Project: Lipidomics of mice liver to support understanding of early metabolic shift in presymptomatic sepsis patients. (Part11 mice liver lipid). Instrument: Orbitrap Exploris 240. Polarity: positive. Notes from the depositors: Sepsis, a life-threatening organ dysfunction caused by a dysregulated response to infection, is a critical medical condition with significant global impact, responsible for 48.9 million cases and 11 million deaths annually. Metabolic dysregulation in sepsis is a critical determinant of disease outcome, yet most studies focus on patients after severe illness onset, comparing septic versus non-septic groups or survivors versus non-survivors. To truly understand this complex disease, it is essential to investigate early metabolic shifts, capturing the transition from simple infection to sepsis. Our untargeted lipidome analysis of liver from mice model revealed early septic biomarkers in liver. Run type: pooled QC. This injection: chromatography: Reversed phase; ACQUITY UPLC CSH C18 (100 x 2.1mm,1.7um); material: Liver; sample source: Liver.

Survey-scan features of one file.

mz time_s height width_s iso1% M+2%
803.159 380 9.4e5 6 62 -
842.154 380 8.8e5 7 - -
843.153 380 7.8e5 8 60 -
740.546 380 4.7e5 5 - -
410.762 380 3.7e5 8 56 -
904.590 380 3.3e5 6 - -
938.531 380 3.2e5 3 - -
940.229 381 1.9e6 7 - -
988.215 381 1.3e6 12 - -
969.259 381 1.2e6 7 83 45
802.164 381 1.1e6 7 - -
841.155 381 9.2e5 11 - -
788.522 381 6.9e5 13 - -
935.127 381 4.7e5 3 - -
934.129 381 4.7e5 5 - -
933.126 381 4.2e5 8 - -
926.250 381 4.0e5 5 - -
877.161 381 3.4e5 5 - -
878.162 381 3.2e5 5 - -
941.230 381 1.9e6 6 84 45
968.260 381 1.1e6 8 - -
954.242 381 5.9e5 10 81 61
867.525 381 4.9e5 9 - -
986.215 382 1.5e6 13 - -
714.507 383 3.6e6 8 48 13
987.216 383 1.5e6 12 - -
989.216 383 9.2e5 12 - -
1015.247 383 5.8e5 8 67 52
648.254 383 4.8e5 7 44 -
910.219 383 4.3e5 12 - -
1014.246 384 4.6e5 10 - -
736.490 384 3.6e5 6 41 -
522.151 386 9.5e5 7 50 32
654.247 387 1.7e6 6 65 43
804.262 387 3.3e5 13 75 54
647.144 387 3.1e5 6 47 58
760.201 387 4.4e6 6 78 57
892.257 387 1.3e6 7 - -
519.139 387 9.6e5 10 - -
788.232 387 9.6e5 5 - -
789.233 387 8.6e5 4 55 27
862.216 387 4.3e5 3 - -
743.174 387 3.6e5 5 - -
745.174 388 3.1e5 3 - -
894.256 388 1.2e6 7 51 34
554.176 388 4.8e5 29 - -
893.260 389 1.2e6 7 - -
786.504 389 6.8e5 7 - -
672.241 389 4.7e5 5 40 -
670.239 390 9.1e5 8 - -
594.158 390 6.3e5 8 - -
631.213 390 3.5e5 9 - -
671.242 390 6.5e5 7 - -
716.229 391 2.6e6 9 66 49
655.195 391 1.8e6 6 48 32
684.203 391 1.1e6 8 - -
359.028 391 4.8e5 7 - -
447.118 391 3.2e5 7 - -
579.106 392 4.9e6 7 52 42
475.003 392 2.2e6 7 41 36
769.140 392 1.8e6 6 70 51
593.158 392 1.5e6 6 - -
791.121 392 7.3e5 7 46 72
523.098 392 6.4e5 8 51 -
418.996 392 4.6e5 6 - -
746.222 392 4.0e5 7 - -
851.307 392 3.5e5 4 - -
751.177 392 3.5e5 6 - -
555.177 392 3.2e5 10 - -
612.163 392 2.3e6 7 51 38
203.086 392 1.5e6 8 - -
775.153 392 4.6e5 6 - -
227.449 392 4.5e5 8 - -
747.219 392 3.4e5 9 - -
703.149 393 1.5e6 6 68 -
727.234 393 6.0e5 8 - -
720.227 393 3.9e5 9 - -
300.145 394 5.0e5 29 - -
288.922 394 3.5e5 22 - -
482.405 394 3.2e5 14 - -
968.259 395 1.3e6 12 70 78
742.561 395 8.7e5 5 46 -
798.527 395 6.7e5 6 - -
845.121 395 5.6e5 8 64 -
774.252 395 3.6e5 10 - -
1048.181 395 3.3e5 6 - -
738.507 396 4.5e6 11 49 -
759.589 396 2.0e6 5 55 14
570.547 396 1.5e6 5 36 -
954.242 396 6.1e5 8 83 -
814.538 396 4.8e5 12 - -
917.196 396 4.2e5 9 - -
918.152 396 3.2e5 5 75 -
778.535 396 1.7e6 8 49 -
816.589 396 3.8e5 6 - -
940.228 397 1.4e6 10 - -
752.522 397 1.3e6 6 - -
942.228 397 1.2e6 10 48 -
397.754 397 6.7e5 4 48 -
882.600 397 6.5e5 6 - -
